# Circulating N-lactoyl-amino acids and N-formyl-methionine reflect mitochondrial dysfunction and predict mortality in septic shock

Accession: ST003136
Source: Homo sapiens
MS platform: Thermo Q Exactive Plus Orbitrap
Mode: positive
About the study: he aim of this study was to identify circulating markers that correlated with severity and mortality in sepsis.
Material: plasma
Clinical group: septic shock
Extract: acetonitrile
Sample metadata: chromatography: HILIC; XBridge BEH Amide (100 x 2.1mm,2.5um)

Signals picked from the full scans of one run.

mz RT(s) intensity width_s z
239.001 434 5.1e4 29 -
150.058 434 4.9e4 24 -
288.087 434 3.5e4 65 -
223.075 434 3.2e4 12 -
302.135 435 1.4e5 17 1
281.048 435 5.9e4 44 -
257.180 435 4.6e4 8 -
123.085 435 4.2e4 77 -
78.046 435 3.9e4 24 -
298.137 435 3.3e4 8 -
104.071 437 2.5e5 82 -
178.059 437 2.0e5 39 -
251.160 437 1.4e5 8 -
293.091 437 4.6e4 10 -
472.985 437 3.3e4 65 -
164.921 438 1.0e5 68 -
184.073 440 2.7e5 17 -
206.055 440 3.4e4 16 -
304.161 442 3.5e5 8 1
259.140 443 4.6e4 9 -
290.146 444 4.0e4 11 -
279.155 446 3.0e4 9 -
147.076 447 8.0e5 34 -
276.155 447 1.3e5 11 -
262.140 447 4.8e4 16 -
316.921 447 3.6e4 49 -
226.988 448 8.2e4 55 -
274.910 448 7.0e4 59 -
129.957 448 3.1e4 63 -
172.108 452 5.9e4 11 -
689.211 452 5.2e4 7 -
146.926 452 4.4e4 61 -
234.918 454 1.9e5 60 -
184.920 454 7.2e4 61 -
186.995 454 4.9e4 58 -
188.115 454 3.7e4 5 -
375.224 454 3.4e4 7 -
204.148 455 2.2e5 12 -
250.892 455 7.1e4 61 -
250.949 455 6.7e4 53 -
160.901 455 6.5e4 60 -
144.927 456 5.7e5 44 -
399.144 456 1.9e5 20 1
168.946 456 1.9e5 64 -
186.912 456 1.7e5 50 -
158.129 456 1.6e5 13 -
236.998 456 9.1e4 65 -
361.019 456 7.4e4 54 -
226.904 456 7.4e4 49 -
155.129 456 3.8e4 12 -
225.132 456 3.2e4 11 -
242.878 456 3.1e4 46 -
78.956 458 5.7e4 68 -
247.165 460 3.5e4 8 -
315.068 462 4.6e4 35 -
258.980 462 4.1e4 69 -
268.915 462 3.9e4 45 -
242.642 462 3.6e4 8 -
216.146 463 5.3e4 8 -
144.927 468 4.9e5 21 -
246.933 468 3.9e4 43 -
313.120 468 3.6e4 12 -
457.021 468 3.6e4 49 -
124.938 468 3.0e4 37 -
174.124 471 7.9e5 12 -
202.886 471 4.4e4 50 -
210.121 471 4.3e4 8 -
279.686 471 3.6e4 18 2
164.930 475 5.7e5 47 -
180.904 475 1.3e5 51 -
262.907 475 9.2e4 37 -
284.889 475 5.0e4 45 -
221.149 475 4.4e4 7 -
142.948 476 6.0e5 46 -
220.925 476 1.2e5 31 -
389.973 476 9.4e4 73 -
242.907 476 6.4e4 37 -
204.134 476 3.7e4 9 -
75.055 477 3.5e5 72 -
318.059 477 3.5e4 81 -
250.988 477 3.2e4 54 -
144.113 479 4.0e4 10 -
158.092 481 7.9e5 6 -
175.196 481 1.5e5 5 -
301.086 481 5.3e4 9 -
87.079 481 5.2e4 7 -
73.063 481 5.2e4 6 -
297.020 481 4.7e4 38 -
283.025 481 4.1e4 6 -
257.039 481 3.3e4 6 -
70.065 482 6.8e5 6 1
112.087 482 5.0e5 5 -
177.061 482 3.8e5 26 1
129.113 482 1.9e5 4 -
217.053 482 8.2e4 9 -
241.064 482 7.8e4 7 -
520.120 482 6.4e4 10 -
74.023 482 5.8e4 10 -
128.095 482 5.3e4 10 -
489.191 482 5.1e4 13 -
259.064 482 4.6e4 9 -
259.075 482 4.4e4 7 -
175.163 482 3.2e4 7 -
331.132 482 2.9e4 6 -
205.154 484 6.3e5 16 1
146.092 484 2.1e5 11 -
235.057 484 1.8e5 10 -
148.108 484 1.6e5 9 -
179.090 484 1.5e5 14 -
175.138 484 1.1e5 7 -
173.103 484 9.6e4 15 -
351.172 484 7.7e4 7 -
415.176 484 6.9e4 7 -
373.154 484 6.4e4 11 -
116.082 484 6.2e4 15 -
253.096 484 5.8e4 14 -
513.151 484 5.2e4 11 -
193.035 484 3.8e4 22 -
198.097 484 3.7e4 9 -
389.128 484 3.0e4 10 -
371.212 485 4.8e5 9 1
393.194 485 1.4e5 9 -
131.094 485 7.6e4 11 -
491.169 485 6.2e4 15 -
542.102 485 5.2e4 9 -
409.168 485 3.5e4 4 -
471.129 485 3.4e4 6 -
71.049 485 3.1e4 10 -
117.074 486 5.2e5 9 -
213.075 486 3.8e5 13 -
295.078 486 1.0e5 15 -
132.077 486 9.9e4 51 -
131.129 486 8.1e4 16 -
180.074 486 5.3e4 10 -
511.173 486 5.1e4 13 -
333.033 486 3.7e4 9 -
171.088 486 3.5e4 11 -
564.084 486 3.5e4 16 -
95.024 486 3.0e4 20 -
70.065 487 8.8e5 11 1
191.139 487 7.9e5 12 1
112.087 487 7.6e5 9 1
131.089 487 6.3e5 4 -
246.181 487 5.8e5 7 1
145.108 487 5.6e5 10 -
114.091 487 4.7e5 13 -
75.055 487 3.6e5 10 -
85.076 487 3.0e5 18 -
129.113 487 2.4e5 6 -
157.108 487 2.3e5 18 -
114.055 487 2.2e5 35 -
114.066 487 2.2e5 10 -
365.188 487 1.6e5 11 -
174.088 487 1.6e5 11 -
114.103 487 1.3e5 15 -
387.170 487 1.0e5 10 -
128.082 487 8.5e4 15 -
327.008 487 7.7e4 26 -
252.134 487 6.9e4 10 -
87.079 487 6.6e4 12 -
154.061 487 6.0e4 101 -
125.082 487 5.8e4 12 -
143.093 487 5.5e4 9 -
103.087 487 4.2e4 30 -
175.372 487 3.6e4 15 -
100.051 487 3.6e4 10 -
343.206 487 3.5e4 9 -
77.070 487 3.5e4 47 -
80.049 489 4.3e5 11 -
99.067 489 6.9e4 350 -
133.091 489 5.4e4 15 -
117.068 489 4.4e4 27 -
323.166 489 3.6e4 9 -
725.224 489 3.2e4 9 -
71.049 489 2.9e4 14 -
175.129 490 4.5e5 15 -
175.134 490 1.5e5 18 -
73.063 490 9.5e4 12 -
131.083 490 3.3e4 11 -
138.053 490 3.3e4 42 -
128.071 491 9.1e5 16 1
99.092 491 7.6e5 16 1
88.076 491 6.5e5 90 -
100.076 491 4.2e5 15 -
359.164 491 4.1e5 13 1
118.123 491 3.7e5 13 -
85.084 491 3.4e5 15 -
98.096 491 2.8e5 12 -
155.079 491 2.8e5 39 -
85.065 491 2.1e5 13 -
183.110 491 1.7e5 10 -
117.102 491 1.6e5 16 -
345.148 491 1.4e5 15 -
113.107 491 1.3e5 10 -
74.023 491 1.2e5 15 -
98.060 491 1.2e5 88 -
129.113 491 1.2e5 7 -
101.107 491 1.1e5 16 -
514.096 491 1.0e5 42 -
112.076 491 1.0e5 15 -
527.251 491 9.6e4 11 1
175.091 491 8.9e4 21 -
142.086 491 8.8e4 13 -
477.150 491 8.4e4 18 -
479.123 491 8.2e4 13 -
375.138 491 7.3e4 13 -
463.161 491 6.2e4 20 -
485.143 491 5.7e4 24 -
199.180 491 5.6e4 221 -
111.092 491 5.5e4 22 -
638.219 491 5.3e4 10 -
499.131 491 5.2e4 11 -
143.118 491 5.0e4 25 -
399.156 491 5.0e4 14 -
94.065 491 4.4e4 16 -
168.096 491 4.0e4 130 -
142.061 491 4.0e4 460 -
113.060 491 3.2e4 20 -
162.128 491 3.1e4 15 -
403.144 491 3.0e4 7 -
117.074 492 6.0e5 10 1
175.106 492 2.8e5 16 -
207.051 492 2.4e5 16 -
148.110 492 2.0e5 15 -
185.069 492 1.8e5 17 -
97.076 492 1.3e5 34 -
175.044 492 1.3e5 18 -
162.125 492 1.0e5 11 -
134.094 492 1.0e5 28 -
205.092 492 8.0e4 12 -
175.085 492 7.3e4 16 -
275.038 492 6.9e4 32 -
276.054 492 5.0e4 12 -
439.203 492 4.7e4 15 -
513.236 492 4.2e4 11 -
190.156 492 4.1e4 11 -
351.197 492 3.4e4 9 -
527.132 492 3.4e4 27 -
140.082 492 3.3e4 20 -
387.029 492 3.1e4 17 -
337.182 493 8.7e4 13 -
175.152 493 8.5e4 5 -
130.105 493 5.5e4 19 -
361.122 493 4.3e4 20 -
315.200 493 4.2e4 12 -
247.043 493 3.5e4 20 -
88.022 493 3.1e4 87 -
114.091 495 4.9e5 6 -
75.055 495 3.7e5 17 -
260.197 495 1.6e5 10 -
82.065 495 8.2e4 16 -
507.126 495 5.0e4 15 -
147.122 495 5.0e4 12 -
147.054 495 3.9e4 21 -
101.079 495 3.5e4 17 -
515.100 495 3.5e4 15 -
289.053 496 2.1e5 24 -
357.249 496 8.2e4 11 -
293.218 496 7.7e4 12 -
536.078 496 7.5e4 23 1
367.031 496 3.4e4 24 -
311.035 497 1.7e5 22 -
179.128 497 1.4e5 9 -
492.114 497 1.1e5 38 -
144.982 497 1.0e5 314 -
231.069 497 8.9e4 21 -
116.067 497 5.8e4 23 -
171.053 497 5.7e4 23 -
279.203 497 4.9e4 14 -
558.060 497 4.8e4 19 -
144.138 497 4.8e4 15 -
505.149 497 3.9e4 17 -
306.977 497 2.9e4 20 -
144.102 498 1.8e5 17 -
273.080 498 1.2e5 25 -
175.087 498 6.2e4 8 -
117.074 503 4.5e5 31 1
133.103 503 5.1e4 5 -
126.091 503 4.3e4 18 -
130.082 503 4.1e4 9 -
124.087 505 1.2e5 141 -
297.041 505 4.9e4 20 -
217.053 506 3.5e4 23 -
163.108 507 6.2e4 42 -
478.099 509 2.9e4 44 -
114.066 510 2.1e5 228 -
175.140 510 4.7e4 5 -
114.091 512 4.6e5 100 -
133.092 512 4.3e4 31 -
130.123 514 4.8e4 14 -
164.921 514 4.0e4 204 -
128.953 515 7.9e5 30 -
168.946 515 5.0e4 193 -
176.141 515 3.6e4 14 -
197.126 515 2.9e4 9 -
160.901 520 3.0e4 196 -
144.927 522 2.2e5 214 -
186.912 523 6.0e4 210 -
309.165 523 4.1e4 53 -
375.008 523 3.2e4 157 -
298.187 529 1.5e5 14 1
128.954 531 6.9e5 8 -
119.082 534 4.1e4 303 -
471.976 536 6.2e4 70 -
509.932 536 5.1e4 82 -
390.976 536 4.3e4 77 -
318.060 536 3.3e4 183 -
159.149 544 6.3e4 32 -
348.014 544 5.0e4 64 -
712.993 545 5.6e4 42 1
365.996 547 5.1e4 65 -
367.991 551 7.6e5 75 -
130.050 551 4.6e5 136 -
344.014 551 1.6e5 68 1
315.061 551 4.1e4 64 -
467.950 551 3.1e4 81 -
443.986 553 1.0e5 76 -
389.973 557 3.9e5 77 -
177.087 557 3.1e5 271 1
331.054 557 1.8e5 73 1
465.968 557 1.4e5 77 -
302.020 557 1.2e5 66 -
487.950 557 1.2e5 79 -
383.965 557 9.9e4 65 -
405.947 557 9.4e4 65 -
368.994 557 9.0e4 61 -
236.096 557 6.2e4 87 -
132.077 557 5.0e4 25 -
734.975 557 4.3e4 38 1
423.986 557 3.2e4 59 -
324.001 558 7.7e4 65 -
363.036 558 4.2e4 64 -
178.035 558 3.2e4 433 -
565.927 558 3.1e4 83 -
445.968 562 3.8e4 73 -
147.076 570 4.9e5 70 -
132.077 572 4.6e4 16 -
339.038 580 1.1e5 189 -
128.954 581 7.0e5 48 -
142.948 581 6.1e5 109 -
276.196 581 5.1e4 329 -
132.077 587 4.2e4 7 -
154.061 587 4.0e4 7 -
154.061 592 3.3e4 14 -
361.020 600 5.3e4 189 -
132.077 601 3.4e4 25 -
147.113 605 7.5e5 24 -
164.930 610 3.5e5 244 -
154.061 610 3.2e4 11 -
234.918 618 3.3e4 198 -
128.953 619 7.5e5 135 -
142.948 619 6.1e5 24 -
132.077 621 3.3e4 8 -
142.939 623 3.5e4 224 -
147.113 625 6.4e5 9 -
154.061 625 3.5e4 12 -
132.077 633 3.3e4 67 -
242.907 638 6.8e4 196 -
104.992 639 1.4e5 256 -
142.948 641 6.1e5 9 -
154.061 641 3.2e4 29 -
147.113 649 6.0e5 74 -
142.948 649 5.9e5 9 -
107.967 649 5.4e4 179 -
142.948 656 6.0e5 15 -
261.088 656 3.1e4 65 -
154.061 663 3.6e4 247 -
142.948 674 6.4e5 9 -
88.076 675 7.0e5 236 -
220.925 675 2.6e5 236 -
340.884 675 5.0e4 185 -
240.990 675 3.2e4 169 -
175.119 682 8.6e5 54 -
236.899 682 4.7e4 195 -
158.922 683 6.9e4 263 -
298.903 683 4.6e4 209 -
262.907 687 1.0e5 205 -
142.948 688 6.4e5 15 -
156.077 688 3.4e5 137 -
142.948 696 5.9e5 8 -
122.081 697 8.1e5 56 -
124.938 699 3.3e4 252 -
300.892 704 8.2e4 189 -
89.035 708 8.9e4 412 -
114.066 727 1.4e5 15 -
142.948 732 5.1e5 70 -
188.176 734 4.3e4 56 -
122.081 741 7.3e5 15 -
114.066 742 1.5e5 9 -
192.050 749 3.0e4 339 -
122.081 757 7.2e5 22 -
88.076 757 6.7e5 13 -
114.066 757 1.5e5 24 -
214.032 758 9.3e4 176 -
88.076 765 6.9e5 9 -
114.066 775 1.4e5 5 -
127.075 775 3.8e4 38 -
88.076 779 6.9e5 13 -
203.053 781 1.2e5 111 -
127.075 785 3.5e4 5 -
